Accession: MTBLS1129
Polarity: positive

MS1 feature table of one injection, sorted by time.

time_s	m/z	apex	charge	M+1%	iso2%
206	542.717	2.2e3	-	-	-
206	203.063	1.2e4	-	-	-
206	269.133	1.9e3	-	-	-
206	805.391	3.8e3	-	-	-
206	805.187	3.4e3	-	-	-
206	186.035	3.2e3	-	-	-
206	804.982	2.1e3	-	-	-
206	220.129	1.9e3	-	-	-
207	245.914	3.2e3	-	-	-
207	289.926	2.5e3	-	-	-
207	805.796	2.1e3	-	-	-
207	258.130	2.0e3	-	-	-
207	185.022	9.4e3	-	-	-
207	256.954	3.8e3	-	-	-
207	195.957	2.3e3	-	-	-
207	236.995	3.2e3	-	-	-
208	236.999	3.5e3	-	-	-
208	769.063	2.1e3	-	-	-
208	223.987	1.9e3	-	-	-
209	154.003	3.2e3	-	-	-
209	245.917	2.8e3	-	-	-
209	260.922	2.4e3	-	-	-
209	229.139	5.0e3	-	-	-
209	258.133	1.9e3	-	-	-
209	304.247	1.2e4	1	15	-
209	184.002	1.2e4	-	-	-
209	723.798	4.1e3	-	-	-
209	240.965	2.0e3	-	-	-
210	274.965	4.1e3	-	-	-
210	904.578	2.9e3	-	-	-
210	260.925	2.4e3	-	-	-
210	145.003	2.5e3	-	-	-
210	331.208	9.6e3	-	-	-
210	203.032	3.2e3	-	-	-
210	678.629	2.4e3	-	-	-
210	724.068	1.9e3	-	-	-
211	98.983	5.3e3	-	-	-
211	183.077	3.7e3	-	-	-
211	271.913	3.0e3	-	-	-
211	216.083	2.1e3	-	-	-
211	273.955	1.1e4	-	-	-
211	188.918	1.0e4	-	-	-
211	280.095	5.3e3	-	-	-
211	216.950	4.3e3	-	-	-
211	361.867	2.8e3	-	-	-
211	165.981	2.2e3	-	-	-
211	239.966	1.2e4	-	-	-
211	249.915	2.6e3	-	-	-
211	126.101	2.6e3	-	-	-
211	205.058	2.5e3	-	-	-
211	435.216	2.3e3	-	-	-
212	199.188	4.5e3	-	-	-
212	256.954	3.5e3	-	-	-
212	236.164	3.0e3	-	-	-
212	690.215	2.0e3	-	-	-
212	827.651	1.9e3	-	-	-
212	761.596	2.5e3	-	-	-
212	828.055	1.9e3	-	-	-
213	219.214	5.2e3	-	-	-
213	690.047	2.5e3	-	-	-
213	258.133	2.0e3	-	-	-
213	171.148	8.4e3	-	-	-
213	301.076	2.9e3	-	-	-
214	712.048	6.5e3	3	114	-
214	848.214	3.7e3	-	-	-
214	689.881	3.1e3	2	66	-
214	678.570	3.0e3	-	-	-
214	713.061	2.7e3	-	-	-
214	678.776	2.5e3	-	-	-
214	174.183	2.0e3	-	-	-
214	115.958	2.0e3	-	-	-
214	848.468	2.0e3	-	-	-
214	245.917	3.0e3	-	-	-
214	648.763	2.6e3	2	63	-
214	289.926	2.6e3	-	-	-
214	486.233	1.9e3	-	-	-
214	786.599	2.9e3	-	-	-
215	282.903	4.5e3	-	-	-
215	209.201	2.7e3	-	-	-
215	216.083	1.9e3	-	-	-
216	256.951	3.4e3	-	-	-
216	707.876	2.4e3	-	-	-
216	230.889	2.2e3	-	-	-
216	714.857	6.2e3	2	78	-
216	706.875	5.9e3	2	76	-
216	613.345	4.7e3	2	59	-
216	258.130	2.3e3	-	-	-
216	703.575	5.9e3	-	-	-
216	476.905	5.9e3	3	73	-
216	714.852	5.8e3	2	84	-
216	260.925	2.4e3	-	-	-
216	782.569	2.3e3	-	-	-
216	159.967	2.2e3	-	-	-
217	218.974	3.1e3	-	-	-
217	236.168	5.5e3	-	-	-
217	217.104	1.1e4	-	-	-
217	199.129	6.2e3	-	-	-
217	295.049	4.6e3	-	-	-
217	219.896	3.7e3	-	-	-
217	687.433	2.2e3	-	-	-
217	229.942	2.0e3	-	-	-
218	118.064	8.7e3	-	-	-
218	165.045	4.4e3	-	-	-
218	168.023	3.1e3	-	-	-
218	782.561	2.2e3	-	-	-
218	255.013	2.2e3	-	-	-
218	115.961	2.1e3	-	-	-
218	726.563	2.0e3	-	-	-
218	861.760	1.2e4	1	19	-
218	862.430	4.7e3	-	-	-
218	655.807	2.5e3	-	-	-
218	247.891	1.9e3	-	-	-
218	862.094	8.9e3	-	-	-
218	312.154	4.7e3	-	-	-
218	656.061	3.6e3	2	55	-
218	656.310	3.6e3	-	-	-
218	525.052	3.2e3	-	-	-
218	229.139	2.1e3	-	-	-
218	525.251	2.0e3	-	-	-
219	704.578	2.7e3	1	57	-
219	736.393	2.2e3	-	-	-
219	736.646	2.1e3	-	-	-
219	725.555	2.0e3	-	-	-
219	234.203	3.9e3	-	-	-
219	331.203	6.1e3	1	20	-
219	241.999	2.4e3	-	-	-
220	371.265	3.9e3	2	45	-
220	145.002	2.5e3	-	-	-
220	240.968	2.0e3	-	-	-
220	272.933	1.2e4	-	-	-
220	958.923	3.1e3	-	-	-
220	753.472	2.1e3	-	-	-
220	236.073	2.1e3	-	-	-
221	218.151	5.2e3	-	-	-
221	799.431	3.4e3	-	-	-
221	958.725	3.2e3	-	-	-
221	959.120	2.8e3	-	-	-
221	958.520	2.7e3	-	-	-
221	959.328	1.9e3	-	-	-
221	799.100	4.8e3	2	59	-
221	798.932	3.2e3	3	147	-
221	260.925	2.7e3	-	-	-
221	799.768	1.9e3	-	-	-
221	737.567	4.8e3	-	-	-
221	737.402	4.7e3	3	68	-
221	884.482	4.6e3	-	-	-
221	737.234	4.4e3	3	94	-
221	884.878	4.4e3	-	-	-
221	885.074	2.9e3	-	-	-
221	245.914	2.8e3	-	-	-
221	885.280	2.1e3	-	-	-
221	737.064	1.9e3	-	-	-
221	884.278	1.9e3	-	-	-
222	884.681	4.9e3	-	-	-
222	806.557	2.5e3	-	-	-
222	255.010	2.2e3	-	-	-
222	216.086	2.0e3	-	-	-
222	241.995	2.5e3	-	-	-
222	775.489	2.2e3	-	-	-
222	256.951	3.5e3	-	-	-
223	229.142	2.0e3	-	-	-
223	785.587	2.2e3	-	-	-
223	725.559	2.3e3	-	-	-
224	814.644	2.1e3	-	-	-
224	260.922	2.5e3	-	-	-
224	236.070	2.2e3	-	-	-
224	240.965	2.1e3	-	-	-
224	412.775	1.9e3	-	-	-
225	716.351	2.1e3	3	129	-
225	337.226	4.5e3	-	-	-
225	271.916	2.8e3	-	-	-
225	282.195	2.3e3	-	-	-
225	781.557	2.1e3	-	-	-
225	223.987	2.0e3	-	-	-
225	147.034	2.5e3	-	-	-
225	144.981	2.4e3	-	-	-
225	195.962	2.1e3	-	-	-
226	229.139	2.2e3	-	-	-
226	264.121	6.1e3	-	-	-
226	260.925	2.5e3	-	-	-
226	112.006	2.1e3	-	-	-
226	754.532	2.0e3	-	-	-
227	914.093	6.4e3	-	-	-
227	913.892	4.9e3	-	-	-
227	761.746	4.5e3	3	112	-
227	761.913	5.2e3	3	74	-
227	914.293	5.1e3	-	-	-
227	256.954	3.8e3	-	-	-
227	219.896	3.8e3	-	-	-
227	783.564	2.1e3	-	-	-
227	914.495	3.6e3	-	-	-
228	385.146	9.4e3	1	17	-
228	271.913	2.6e3	-	-	-
228	401.116	2.1e3	-	-	-
228	98.961	2.0e3	-	-	-
228	218.974	3.0e3	-	-	-
228	808.583	2.9e3	-	-	-
229	398.760	5.1e3	-	-	-
229	703.577	3.2e3	-	-	-
229	241.999	2.5e3	-	-	-
